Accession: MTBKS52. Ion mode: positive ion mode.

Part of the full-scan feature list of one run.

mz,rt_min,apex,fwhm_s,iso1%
802.721,17.71,7.0e1,9,-
1074.644,17.71,5.2e1,11,-
945.757,17.71,4.9e1,7,-
524.473,17.71,4.8e1,6,-
537.879,17.71,4.3e1,4,-
565.504,17.71,4.1e1,4,-
520.449,17.71,2.7e1,6,-
523.460,17.71,2.0e1,3,-
741.810,17.72,6.1e1,11,-
401.914,17.72,5.4e1,10,-
553.500,17.72,3.6e1,6,-
939.689,17.72,2.1e1,6,-
1014.735,17.72,1.7e1,5,-
610.569,17.72,7.7e1,9,-
630.538,17.72,6.2e1,4,-
609.565,17.72,5.5e1,4,-
1081.713,17.72,4.0e1,10,-
1382.569,17.72,2.6e1,5,-
1113.649,17.72,2.5e1,6,-
498.462,17.72,2.1e1,3,-
1414.532,17.72,1.9e1,6,-
294.930,17.72,1.6e1,9,-
650.786,17.72,1.5e1,5,-
646.574,17.73,8.3e1,5,-
708.623,17.73,5.6e1,11,-
589.488,17.73,5.2e1,6,-
601.489,17.73,4.5e1,6,-
587.470,17.73,4.2e1,5,-
599.478,17.73,3.7e1,6,-
534.464,17.73,3.4e1,8,-
242.920,17.73,2.8e1,5,-
1007.668,17.73,2.4e1,4,-
582.543,17.74,7.1e1,10,-
579.516,17.74,6.4e1,9,-
552.501,17.74,5.9e1,6,-
877.762,17.74,5.1e1,10,-
583.544,17.74,4.6e1,5,-
730.630,17.74,4.3e1,7,-
746.668,17.74,3.8e1,5,-
549.464,17.74,3.8e1,4,-
822.446,17.74,3.5e1,6,-
1210.592,17.74,2.8e1,5,-
532.439,17.74,2.5e1,5,-
567.870,17.74,2.5e1,4,-
593.533,17.75,7.1e1,7,-
607.539,17.75,6.6e1,12,-
673.833,17.75,5.4e1,4,-
615.509,17.75,5.2e1,10,-
526.498,17.75,4.4e1,7,-
642.530,17.75,4.3e1,4,-
687.581,17.75,4.0e1,3,-
559.446,17.75,2.8e1,4,-
545.429,17.75,2.3e1,5,-
592.770,17.75,1.4e1,6,-
580.531,17.76,8.3e1,4,59
592.526,17.76,8.2e1,10,-
660.583,17.76,7.5e1,9,62
578.518,17.76,7.3e1,6,-
658.564,17.76,6.0e1,4,-
554.513,17.76,5.9e1,6,-
537.873,17.76,5.5e1,3,-
716.623,17.76,4.8e1,5,-
643.534,17.76,4.6e1,3,-
560.477,17.76,4.0e1,5,-
521.426,17.76,3.3e1,6,-
326.864,17.76,2.2e1,5,-
632.555,17.77,8.0e1,10,-
582.554,17.77,6.7e1,3,-
595.545,17.77,6.3e1,4,-
704.622,17.77,5.9e1,2,-
821.473,17.77,4.9e1,4,-
613.494,17.77,4.1e1,3,-
510.466,17.77,3.9e1,5,-
544.444,17.77,2.7e1,9,-
484.451,17.77,2.2e1,4,-
596.552,17.78,8.0e1,5,49
590.510,17.78,7.3e1,4,-
101.074,17.78,7.2e1,9,-
566.526,17.78,7.2e1,4,-
605.520,17.78,6.7e1,18,-
672.577,17.78,6.3e1,6,-
550.486,17.78,6.0e1,7,-
656.552,17.78,5.2e1,13,-
651.601,17.78,5.1e1,8,-
551.483,17.78,4.8e1,7,-
541.505,17.78,2.7e1,4,-
533.446,17.78,2.6e1,4,-
531.425,17.78,2.6e1,6,-
735.721,17.78,2.2e1,4,-
576.509,17.78,6.0e1,6,-
538.491,17.78,5.8e1,4,-
603.512,17.78,5.2e1,3,-
669.559,17.78,5.1e1,6,-
682.589,17.78,4.3e1,4,-
508.891,17.78,1.8e1,3,-
568.529,17.79,7.2e1,5,-
644.546,17.79,6.7e1,11,-
686.599,17.79,5.6e1,8,-
565.499,17.79,5.5e1,3,-
137.968,17.83,5.1e1,3,-
